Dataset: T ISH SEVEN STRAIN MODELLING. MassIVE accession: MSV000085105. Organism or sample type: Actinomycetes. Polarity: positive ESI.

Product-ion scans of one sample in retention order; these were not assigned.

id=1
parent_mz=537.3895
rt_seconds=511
     mass/charge    Abundance (%)
        107.0858                2
        123.0829                3
        156.1477                3
        160.0399                2
        201.0943                2
        212.1732                3
        248.1160                2
        268.0815               18
        281.2972                4
        282.2755               16
        284.2885                3
        311.2948                2
        323.1394                3
        324.1438               34
        325.1497                7
        380.2061              100
        381.2070               21
        382.2108                4
        391.1457                2
        436.2682               32
        437.2724                9
        492.3309               19
        493.3370                3

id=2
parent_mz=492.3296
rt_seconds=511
     mass/charge    Abundance (%)
        137.1327                4
        154.0817                3
        155.1472                4
        169.1040                3
        178.1320                5
        184.8879                6
        192.0519                8
        202.1026                4
        202.9602                4
        223.1127                3
        227.2035                5
        239.0988                3
        240.8930                3
        265.0611                3
        265.9836                3
        268.0796               56
        319.1093                4
        321.1273                3
        324.1430               92
        325.1459               22
        325.2357                5
        363.8318                4
        377.1946                4
        379.1941                3
        380.2057              100
        381.2121               24
        421.2341                5
        434.1809                3
        434.2359                3
        436.2829                9

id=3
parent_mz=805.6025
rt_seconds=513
     mass/charge    Abundance (%)
        146.9804                9
        147.9970               10
        176.0642                6
        186.0771                5
        190.0448                5
        213.0498                4
        217.0401                5
        246.8255                5
        288.9459                5
        305.1284                5
        322.1876                5
        368.2830                6
        429.1107                6
        438.0760                5
        441.3284                5
        503.3256                7
        599.5341                8
        621.4878               13
        778.5508                6
        803.7449                4
        805.6029              100

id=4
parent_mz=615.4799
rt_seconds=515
     mass/charge    Abundance (%)
        138.0880                3
        142.9550                4
        151.0423                3
        153.0795                3
        202.0422                2
        205.0856                2
        215.1619                3
        216.1324                3
        226.0931                2
        244.9426                2
        284.8042                3
        309.2427                4
        311.1283                3
        311.2556                2
        344.3250                3
        356.1695                3
        384.7694                3
        406.1840                2
        451.3393                3
        473.3977                2
        477.9844                2
        517.3097                3
        520.4230                2
        523.2305                2
        613.3361                2
        613.4710                2
        615.4785              100

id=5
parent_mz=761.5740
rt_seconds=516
     mass/charge    Abundance (%)
        115.0877                4
        129.9838                3
        164.0940                2
        184.0722                4
        184.8885                3
        209.1259                3
        235.1337                4
        247.1036                2
        257.0837                2
        265.1194                2
        273.1607                3
        274.0926                2
        291.2358                5
        298.2572                4
        299.0688                2
        301.0616                3
        311.1055                3
        312.9579                2
        351.0695                3
        381.2585                3
        385.1961                3
        399.3242                4
        415.0334                3
        417.0346                3
        418.0847                4
        450.1175                3
        468.2733                3
        480.3740                2
        491.3756                4
        495.0154                3
        505.3007                2
        506.3322                2
        563.5010                2
        704.6055                3
        761.5723              100

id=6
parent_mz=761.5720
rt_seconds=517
     mass/charge    Abundance (%)
        113.0732                4
        120.0373                4
        133.9788                5
        151.0724                4
        160.9538                3
        164.9230                4
        184.0696                6
        184.8870                4
        198.0425                4
        226.1136                4
        226.9636                4
        227.0987                3
        253.9635                3
        260.1145                4
        262.1277                3
        282.2812                3
        284.8140                5
        289.1211                3
        297.1070                4
        350.0814                3
        356.0657                4
        358.7331                4
        373.0897                3
        379.1794                4
        419.2271                3
        431.1868                3
        432.9891                3
        469.0685                3
        483.1616                4
        495.1905                4
        505.4830                3
        609.3555                3
        628.6005                3
        759.6001                3
        759.7341                3
        761.5706              100

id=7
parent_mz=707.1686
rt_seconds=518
     mass/charge    Abundance (%)
        167.0549                8
        223.0618               13
        224.0639                7
        225.0423                8
        226.0432                3
        227.0380                6
        285.0088                7
        286.0075                6
        287.0101                8
        297.0763                3
        299.0586               14
        300.0601                3
        301.0574               12
        302.0604                7
        303.0220                4
        305.0203                3
        342.0211                3
        355.0722               16
        356.0703               17
        357.0669               24
        358.0697                4
        359.0274               11
        359.0728                4
        360.0302                8
        361.0257               14
        362.0227                5
        363.0241                4
        372.0943                3
        373.1043                6
        375.0966                3
        429.0707                3
        430.0954                4
        431.0837                3
        432.0892                6
        433.0845                3
        707.1693              100

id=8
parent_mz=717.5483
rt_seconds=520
     mass/charge    Abundance (%)
        109.0983                4
        121.0988                5
        133.1028                4
        135.1155                3
        149.1314                3
        165.1587                3
        173.0955                3
        207.0334                4
        215.0824                3
        217.1336                3
        241.0483                3
        251.1643                3
        260.2466                3
        264.2409                3
        273.2153                3
        275.2014                4
        284.8195                3
        307.2916                6
        309.2819                5
        326.8271                3
        360.9731                3
        367.2562                3
        376.1422                3
        380.1642                3
        381.2986                4
        385.9715                3
        407.3165                3
        408.2103                4
        417.8343                5
        441.2971                3
        575.5032               11
        576.5046                8
        581.4351                3
        652.5192                3
        715.4631                3
        717.5500              100

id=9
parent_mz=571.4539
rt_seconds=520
     mass/charge    Abundance (%)
        126.0926                2
        147.1171                4
        170.0429                2
        194.0179                2
        201.1615                2
        204.0854                2
        208.8614                2
        208.9594                2
        216.9842                2
        235.0889                2
        242.8444                2
        246.8777                2
        255.0719                2
        258.1195                2
        259.9506                2
        282.1213                2
        283.2650                2
        303.9876                2
        569.4103                2
        571.4536              100

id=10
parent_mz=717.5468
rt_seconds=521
     mass/charge    Abundance (%)
        107.9636                3
        140.0641                3
        175.0931                3
        177.0793                5
        177.1696                4
        179.1414                3
        205.2052                4
        228.0533                3
        234.1558                3
        270.9724                4
        284.8112                3
        302.2229                3
        313.2768                3
        337.2735                3
        343.1465                3
        347.0775                4
        350.8376                4
        390.0719                3
        420.7851                3
        481.3702                3
        487.4266                3
        503.7102                3
        504.9289                4
        534.4634                3
        559.5350                3
        575.4979               12
        600.5301                3
        625.3616                3
        717.5480              100

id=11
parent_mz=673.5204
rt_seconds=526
     mass/charge    Abundance (%)
        105.0669                6
        111.0446               10
        117.0639                5
        120.9670                7
        125.0667                5
        136.1245                7
        175.0933                5
        179.1044                5
        190.9021                6
        195.1548                7
        218.0789                7
        220.0628                6
        220.9570                5
        238.8307                5
        258.0956                5
        261.2159                6
        265.1385                7
        286.2671                6
        315.1458                5
        319.2713                6
        337.1006                5
        381.1364                5
        410.7580                5
        434.1662                5
        508.2575                5
        521.4543                7
        575.3343                5
        583.5130                5
        584.5416                6
        585.5324               11
        600.5466                6
        602.5211                5
        673.5243              100

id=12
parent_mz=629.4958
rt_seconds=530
     mass/charge    Abundance (%)
        123.1152                6
        162.0547                4
        184.8862                4
        195.0593                4
        213.9797                4
        217.0908                4
        239.2293                5
        253.1377                5
        265.1917                5
        293.1004                5
        347.0008                4
        403.3051                4
        411.3754                4
        470.3613                4
        495.9061                4
        572.1339                5
        629.4978              100

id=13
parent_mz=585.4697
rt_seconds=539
     mass/charge    Abundance (%)
        115.0781                4
        147.0521                5
        164.9240                4
        194.1128                5
        222.1222                6
        225.0786                6
        231.1667                5
        258.0737                4
        260.9502                7
        271.1992                4
        282.2823                7
        283.2801                7
        284.1163                5
        309.3121                5
        316.9607                4
        339.9438                5
        341.9724                4
        359.2581                7
        362.7726                6
        383.3369                5
        396.1190                4
        397.3421                4
        443.7766                4
        475.1908                4
        475.9982                6
        516.3312                4
        558.0225                8
        583.4344                4
        585.4702              100

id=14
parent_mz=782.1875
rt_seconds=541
     mass/charge    Abundance (%)
        151.0513                4
        167.0546                4
        173.1019                3
        184.0741               55
        184.8880                3
        223.0620                6
        224.0673                4
        225.0578               10
        227.0460                4
        228.0403                7
        239.0965                4
        252.0983                5
        282.0551                6
        285.0091               12
        287.0070                8
        299.0632               26
        300.0573                9
        301.0586               12
        304.0312                4
        305.0117                5
        355.0702               16
        356.0716               21
        357.0724               17
        358.0674               13
        359.0280               19
        360.0346                7
        361.0301               15
        362.0208                4
        363.0185                4
        372.1074                5
        373.0933                7
        429.0957                3
        431.0821                8
        432.0879                5
        445.1089                3
        782.1894              100

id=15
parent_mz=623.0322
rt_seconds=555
     mass/charge    Abundance (%)
        204.9755                3
        269.9352                3
        274.9350                4
        287.9473                8
        289.9432                8
        290.9270                7
        291.9425                5
        309.9531                4
        311.9498                5
        329.9562                5
        331.9569               12
        333.9539                5
        349.9645                5
        351.9582               10
        353.9564                6
        371.9689                3
        373.9629                5
        391.9758                6
        393.9683               27
        395.9667                4
        411.9869                5
        413.9756               17
        415.9725               19
        455.9882               17
        457.9841                8
        475.9941               26
        476.9924                4
        477.9890               36
        540.0057              100
        541.0080                8
        558.0166               33
        559.0185                6
        623.0334               78

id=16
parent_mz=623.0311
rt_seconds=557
     mass/charge    Abundance (%)
        125.9904                5
        269.9383                7
        274.9319                5
        287.9474                4
        289.9442                8
        290.9296                5
        291.9356                6
        309.9528                3
        311.9451                5
        329.9556                4
        331.9541               13
        333.9532                5
        349.9671                3
        351.9622               10
        352.9439                3
        353.9573                5
        371.9664                4
        373.9650                5
        391.9796                5
        393.9702               23
        395.9691                4
        413.9758               12
        415.9728               18
        416.9599                3
        455.9879               20
        457.9829                9
        475.9943               25
        477.9911               46
        478.9933                4
        540.0060              100
        541.0094               16
        558.0178               35
        623.0319               94

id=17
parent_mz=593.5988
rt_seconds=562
     mass/charge    Abundance (%)
        162.0426                4
        164.9211                4
        174.0709                4
        201.0497                3
        223.0886                4
        230.0435                3
        259.0554                4
        275.2379                3
        282.2739                3
        309.3320               13
        310.3072              100
        311.3102               17
        312.3175                3
        327.3423               33
        328.3307                3
        329.3521                4
        372.1612                3
        373.1759                4
        379.0862                3

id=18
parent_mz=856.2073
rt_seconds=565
     mass/charge    Abundance (%)
        102.0740                9
        167.0537                9
        209.0291                7
        222.9899                7
        223.0599               21
        225.0555               13
        248.8662                9
        254.9889                8
        268.1196                7
        281.0527               11
        285.0031               11
        287.0072               12
        291.1745                7
        299.0640               30
        300.0565               29
        301.0627               16
        316.2386                7
        341.0108                7
        355.0702               35
        356.0694               27
        357.0707               50
        358.0703               15
        359.0170               12
        360.0329               17
        361.0237               19
        371.0972               12
        372.1164               10
        373.0957               13
        374.0960               17
        375.0828                7
        429.0971               17
        431.0927               14
        432.0891                7
        447.1254                8
        854.1035                7
        856.2149              100

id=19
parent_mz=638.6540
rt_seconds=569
     mass/charge    Abundance (%)
        146.9430                5
        164.9199                5
        176.0664                6
        184.8932                4
        205.1905                5
        266.9853                6
        305.1919                4
        309.3288               22
        310.3114              100
        311.3121               28
        312.3091               14
        327.3337               38
        328.3382                6
        365.8291                7
        475.3011                3
        521.1755                5
        557.3887                4
        564.1107                4
        593.5950                5
        594.5947                3

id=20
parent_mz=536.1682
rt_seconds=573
     mass/charge    Abundance (%)
        147.0636                4
        149.0442               10
        165.0771                3
        167.0540               35
        168.0567                4
        169.0471                3
        221.0895                3
        223.0613                7
        225.0434                8
        239.0944               18
        240.0991                3
        281.0510               19
        282.0527                3
        282.2735               10
        283.0319                7
        283.2886                3
        299.0617              100
        300.0620               21
        301.0564               13
        302.0524                3
        326.8174                3
        336.8043                4
        341.0223                3
        342.0197                4
        343.0059                3
        344.9773               27
        345.9789                4
        346.9731                4
        354.8157                3
        359.0223               12
        360.0316                5
        415.0380               11
        416.0372                3
        417.0294                3
        426.7943                4
        471.7903                4

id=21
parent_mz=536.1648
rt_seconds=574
     mass/charge    Abundance (%)
        147.0681                4
        149.0439               18
        167.0546               55
        168.0562                4
        169.0510                5
        223.0624                7
        225.0401               11
        226.0448                5
        227.0366                3
        239.0978                9
        281.0516               12
        282.2774               12
        283.0297                5
        283.2863                5
        284.0260                4
        299.0623              100
        300.0641               26
        301.0641               18
        302.0630                3
        310.8183                3
        343.8333                4
        344.9802               22
        345.9754                4
        352.8329                3
        354.8146                3
        359.0260                7
        361.7940                3
        363.7874                6
        364.1718                3
        371.1706                3
        381.7974                6
        406.7830                3
        408.7974                8
        415.0354               19
        416.0378                5
        417.0286                7

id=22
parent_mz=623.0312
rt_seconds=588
     mass/charge    Abundance (%)
        125.9915                5
        182.9746                5
        208.9618                5
        245.9325                4
        269.9363                5
        270.9909                4
        287.9469                9
        289.9430               15
        291.9363                5
        331.9563               16
        333.9464                7
        349.9628                9
        351.9601               11
        352.9450                6
        353.9526                5
        354.9461                5
        371.9692                4
        373.9677                8
        393.9758               20
        395.9656                5
        413.9781               11
        414.9619                4
        415.9695               11
        455.9905               22
        456.9910                4
        457.9820                9
        475.9947               23
        477.9901               44
        478.9931                6
        496.0004                6
        538.0120                5
        540.0045              100
        541.0072               12
        558.0175               35
        559.0356                4
        623.0327               89

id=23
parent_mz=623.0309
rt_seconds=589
     mass/charge    Abundance (%)
        125.9920                6
        208.9656                4
        245.9336                3
        269.9374                5
        274.9317                4
        288.9347                3
        289.9460                5
        290.9279               10
        291.9392                6
        308.9387                4
        311.9507                4
        329.9595                5
        331.9539                8
        332.9702                3
        333.9503                7
        351.9575               13
        353.9582                7
        373.9613                5
        393.9716               28
        395.9662               10
        413.9766               10
        415.9738                9
        455.9864               21
        456.9963                5
        457.9882                7
        475.9974               18
        476.9900                4
        477.9856               30
        478.9897                4
        495.9883                3
        540.0065              100
        541.0044               13
        558.0168               34
        559.0206                8
        602.0248                5
        623.0294               62

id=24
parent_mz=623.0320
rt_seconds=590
     mass/charge    Abundance (%)
        125.9911                5
        167.9986                6
        204.9718                6
        245.9456                5
        247.9298                5
        269.9410                5
        274.9339                5
        287.9461               13
        289.9421                8
        290.9297                5
        291.9490                5
        329.9585               10
        331.9538               22
        351.9609               15
        352.9447                6
        353.9556                4
        354.9356                6
        371.9729                6
        373.9626                6
        391.9767                5
        393.9694               34
        394.9664                4
        413.9743               14
        415.9702               18
        455.9870               21
        457.9766                7
        459.0069                4
        475.9932               38
        477.9871               47
        478.9900                6
        520.0065                7
        540.0060              100
        541.0112               12
        558.0161               38
        559.0167                6
        623.0316               91

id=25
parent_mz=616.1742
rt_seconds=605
     mass/charge    Abundance (%)
        149.0428               21
        167.0557               47
        168.0592               28
        169.0518               24
        170.0497               19
        176.0670               13
        221.0852               19
        225.0491               11
        239.0960              100
        240.0966               61
        241.0939               70
        242.0918               12
        268.0016               20
        285.0095               46
        286.0096               73
        287.0081               75
        288.0084               22
        299.0603               46
        300.0607               29
        301.0564               68
        302.0571               42
        303.0600               20
        304.0169               40
        305.0231               18
        355.0710               68
        356.0704               51
        357.0672               91
        358.0655               83
        359.0654               52
        360.0668               14
        377.0765               14
        416.0338               11
        418.0294               14
        420.9853               41
        421.9929               57
        422.9841               14

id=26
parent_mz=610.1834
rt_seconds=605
     mass/charge    Abundance (%)
        149.0443               12
        167.0550               53
        168.0566                6
        221.0846                6
        225.0419               12
        239.0941               93
        240.0957               18
        241.0921                9
        266.9985               10
        267.9961                3
        268.9807                6
        281.0499               10
        285.0097               75
        286.0100               21
        287.0083                9
        299.0615               78
        300.0612               18
        301.0572               11
        303.0186               24
        304.0232                6
        305.0163                3
        326.9693                3
        344.9766               12
        345.9771                3
        355.0702              100
        356.0698               43
        357.0661               19
        359.0294                3
        373.0815               13
        375.0771                4
        400.9847                6
        415.0328                9
        416.0348                4
        418.9948               31
        419.9971               10
        420.9929                9

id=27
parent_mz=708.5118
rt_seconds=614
     mass/charge    Abundance (%)
        383.1414                5
        439.2029               24
        440.2077                8
        495.2645              100
        496.2697               30
        497.2733                8
        551.3281              100
        552.3303               30
        553.3307                6
        607.3908               66
        608.3956               25
        609.3985                9
        663.4543               38
        664.4566               19
        665.4664                3

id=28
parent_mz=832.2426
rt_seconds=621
     mass/charge    Abundance (%)
        149.0435                6
        167.0561               38
        221.0846               10
        225.0424               23
        226.0498                4
        239.0956               89
        240.0959               17
        241.0931                6
        281.0514               11
        285.0085               19
        286.0111                5
        295.1010                9
        299.0604               86
        300.0619               23
        301.0605               10
        303.0190                9
        341.0188                5
        342.0197                5
        344.9779                9
        355.0695              100
        356.0702               27
        357.0704               24
        358.0731                3
        359.0294               33
        360.0298               16
        361.0213                4
        373.0814               12
        415.0410               28
        416.0348               15
        417.0396                8
        418.9943                7
        429.0887               14
        430.0891                6
        433.0470                4
        489.0580                5
        503.1027                4

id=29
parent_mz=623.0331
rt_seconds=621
     mass/charge    Abundance (%)
        115.0778                8
        176.0671                6
        244.9213                7
        246.8435                6
        255.0797                6
        258.9371                6
        269.9305                8
        289.9385               20
        292.9259                7
        294.9453                8
        310.3219                7
        310.9921                8
        317.2104                7
        327.0805                6
        330.9458                6
        336.9343                7
        351.9620               16
        371.9618                7
        373.9534               14
        393.9781               22
        395.9651                6
        413.9787               13
        415.9712               18
        435.9719                8
        455.9816               15
        457.9821               14
        475.9912               29
        477.9846               49
        478.9728               14
        483.3556                6
        540.0079              100
        541.0186               11
        558.0108               34
        559.0118                8
        621.4171               11
        623.0319               89

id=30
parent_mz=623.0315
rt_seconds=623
     mass/charge    Abundance (%)
        105.9837                6
        125.9882               13
        160.0327                8
        204.9237                6
        210.0874                7
        217.0396                9
        245.9364                9
        287.9465               18
        288.9374                8
        289.9496               19
        291.9328                8
        309.9528                8
        328.0386                7
        331.9530               35
        351.9661               12
        371.9758                9
        372.9574                8
        373.9674                6
        393.9707               27
        411.9864               10
        413.9736               12
        415.9746               13
        455.9851               20
        457.9803               15
        475.9983               24
        477.9918               35
        478.9913                9
        494.0041                7
        540.0074              100
        541.0073                9
        542.0098                9
        558.0204               25
        559.0294                7
        559.5201                8
        560.5397                6
        623.0344               83

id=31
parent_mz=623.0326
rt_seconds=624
     mass/charge    Abundance (%)
        127.9899                9
        162.0569                7
        172.9820                8
        180.9830                7
        185.9897               11
        198.9673                7
        204.9719               10
        216.0490                7
        242.9269                6
        250.9137                7
        269.9386                9
        285.9651                7
        287.9499                6
        289.9434               14
        331.9571               12
        351.9563               10
        353.9550                9
        371.9889                7
        391.2224                8
        393.9756               22
        413.9726               10
        414.9767                9
        415.9582               11
        455.9828               12
        457.9816               15
        475.9893               43
        477.9937               26
        478.9887                8
        494.0015               13
        538.0059                9
        540.0054              100
        541.0078               21
        558.0085               44
        579.5759                7
        621.5023                7
        623.0342               75

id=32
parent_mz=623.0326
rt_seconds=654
     mass/charge    Abundance (%)
        149.1428                5
        204.9700               12
        226.9499                6
        245.9392                6
        246.9846                8
        269.9384                6
        285.9470                5
        287.9448                6
        289.9454               18
        289.9987                6
        290.9221                5
        291.9387                9
        292.9354                8
        309.9517                8
        329.9643               10
        330.0139                6
        333.9453               10
        334.9324                7
        351.9622               13
        352.9532                6
        393.9723               28
        394.9814                6
        411.9770                6
        413.9727               14
        415.9677               12
        455.9920               34
        457.9767                9
        475.9984               15
        477.9922               36
        538.0104                6
        540.0067              100
        541.0069               13
        558.0102               27
        620.3854                9
        621.4154               11
        623.0294               58

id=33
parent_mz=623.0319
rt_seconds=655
     mass/charge    Abundance (%)
        184.9822                7
        204.9646                8
        204.9832               10
        243.9380                6
        248.0589                6
        269.9324                6
        275.9545                8
        287.9490                9
        289.9419               14
        290.9209               11
        291.9324                9
        308.9356                6
        331.9528               11
        333.9425               11
        351.9583                6
        353.9607                7
        373.9615                9
        393.9683               30
        413.9751               17
        415.9778               13
        416.9185                8
        435.9944                7
        455.9857               12
        457.9722               12
        475.9929               21
        477.9897               36
        494.0039                7
        518.0056                7
        540.0055              100
        541.0060               23
        544.4680                7
        558.0184               20
        579.2573                6
        602.0266                9
        621.4073                8
        623.0278               52

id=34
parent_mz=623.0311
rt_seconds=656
     mass/charge    Abundance (%)
        127.9843                7
        168.0075                9
        175.0348               12
        176.0630               15
        210.0545                8
        254.9198               12
        268.9850                9
        272.9515                7
        285.9469                9
        289.9491               29
        291.9449                9
        292.9349               15
        308.1510                7
        312.2991                9
        329.9603               15
        331.9544               35
        333.9452                8
        349.9578               13
        391.9704               11
        393.9753               58
        411.9987                7
        413.9802               26
        415.9717               24
        455.9821               14
        457.9885               14
        475.9919               23
        477.0097                7
        477.9882               69
        478.9945               11
        493.9966               12
        540.0019              100
        541.0212               12
        542.0004                7
        558.0115               33
        620.3751                7
        623.0367               97

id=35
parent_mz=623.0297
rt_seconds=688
     mass/charge    Abundance (%)
        120.0030                7
        172.0347                8
        175.0330               10
        176.0670                7
        185.9482                7
        193.0787                8
        233.1154                9
        245.9485               10
        247.9298               17
        274.9398                7
        287.9455               10
        309.9504                9
        312.9233                9
        331.9543               12
        333.9507               17
        351.9606               15
        353.9453                7
        353.9856                7
        367.2154                8
        371.9743               19
        373.9702               10
        393.9734               28
        411.9793                9
        413.9747               22
        415.9800               27
        455.9865               10
        457.9950                7
        466.3083                7
        475.9932               16
        476.9999                7
        477.9915               20
        540.0046               98
        541.0092               14
        558.0147               27
        559.0371               11
        623.0322              100

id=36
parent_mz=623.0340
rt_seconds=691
     mass/charge    Abundance (%)
        134.0197               12
        151.1527               13
        176.0647               17
        190.9889               11
        219.0972               12
        226.9503               12
        246.9901               17
        248.9763               13
        250.9185               10
        274.9787               12
        288.9319               10
        289.9443               22
        290.9359               24
        329.9413               14
        331.9504               22
        333.9551               11
        349.9593               16
        351.9639               20
        352.9408               21
        371.9696               11
        386.9704               12
        391.9807               11
        393.9704               46
        396.9937               13
        411.9649               10
        413.9749               27
        415.9752               28
        416.9683               12
        455.9943               25
        475.9731               16
        476.0112               12
        477.9915               44
        540.0089               74
        541.0058               24
        558.0087               43
        623.0319              100

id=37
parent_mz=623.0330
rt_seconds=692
     mass/charge    Abundance (%)
        121.1016                8
        145.0080                9
        158.9654               10
        164.1143                7
        204.9716                8
        225.9983                7
        247.9321               11
        265.9484                8
        287.9533               12
        289.9399                7
        290.9500                7
        311.9449                7
        313.0688                7
        329.9513               11
        331.9530               11
        333.1498                9
        333.9601               12
        340.3466                9
        352.9627               12
        373.9701                7
        380.9864                8
        393.9665               28
        395.9683               10
        413.9718               10
        414.9587               13
        415.9698                9
        433.1675                8
        476.9945                8
        477.9927               28
        489.9496                8
        540.0066              100
        540.9986               20
        541.0566                7
        558.0179               23
        621.4307                9
        623.0408               40

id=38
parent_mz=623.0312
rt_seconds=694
     mass/charge    Abundance (%)
        132.9876               15
        135.9734               13
        153.1365               13
        170.0292               16
        175.0249               15
        190.9711               21
        204.9864               14
        221.1056               13
        224.9705               12
        247.9268               14
        267.9451               13
        269.9424               13
        289.9434               37
        304.0046               13
        331.9631               20
        332.0030               14
        332.9640               12
        338.0901               14
        351.9617               16
        354.9414               13
        393.9795               14
        394.9636               15
        415.9802               29
        455.9942               22
        475.9909               42
        477.0000               23
        477.9908               49
        540.0037               90
        541.0058               19
        554.9970               15
        558.0189               47
        560.9975               12
        576.9679               15
        620.5295               17
        621.4175               34
        623.0319              100

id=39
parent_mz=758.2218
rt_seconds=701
     mass/charge    Abundance (%)
        149.0372                6
        167.0548               31
        168.0525                6
        169.0575                5
        221.0829               12
        225.0453               19
        239.0955               43
        240.0932               15
        279.0952                5
        281.0525               12
        282.0607                8
        285.0053               11
        298.0229                5
        299.0656              100
        300.0613               26
        301.0598               19
        302.0633                5
        318.9955                7
        341.0090                9
        344.9771               23
        346.9875                4
        355.0749               25
        356.0701               12
        357.0734               12
        359.0289               56
        360.0355               13
        361.0252               14
        373.0820                6
        415.0434               26
        416.0400               10
        417.0330                7
        418.9870                5
        429.0872               11
        430.0899                9
        431.0866                7
        478.9569                5

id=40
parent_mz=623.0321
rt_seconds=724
     mass/charge    Abundance (%)
        125.9910               11
        143.0770                9
        174.0175               11
        176.0745               13
        182.9716                9
        203.9618               10
        221.1112               14
        246.9242               11
        267.9348               22
        277.1481               11
        288.9225               11
        289.9460               34
        307.0213               12
        308.9363               12
        313.3061               12
        323.1413                9
        330.0139               12
        346.0132               11
        351.9634               12
        368.1432               10
        373.9606                9
        374.0604                9
        393.9690               12
        411.9849               10
        413.9823                9
        415.9747               34
        434.9829                9
        455.9800               36
        476.0050               23
        477.9867               62
        478.9935               10
        519.9984               10
        540.0062              100
        558.0081               24
        621.4099                9
        623.0298               95
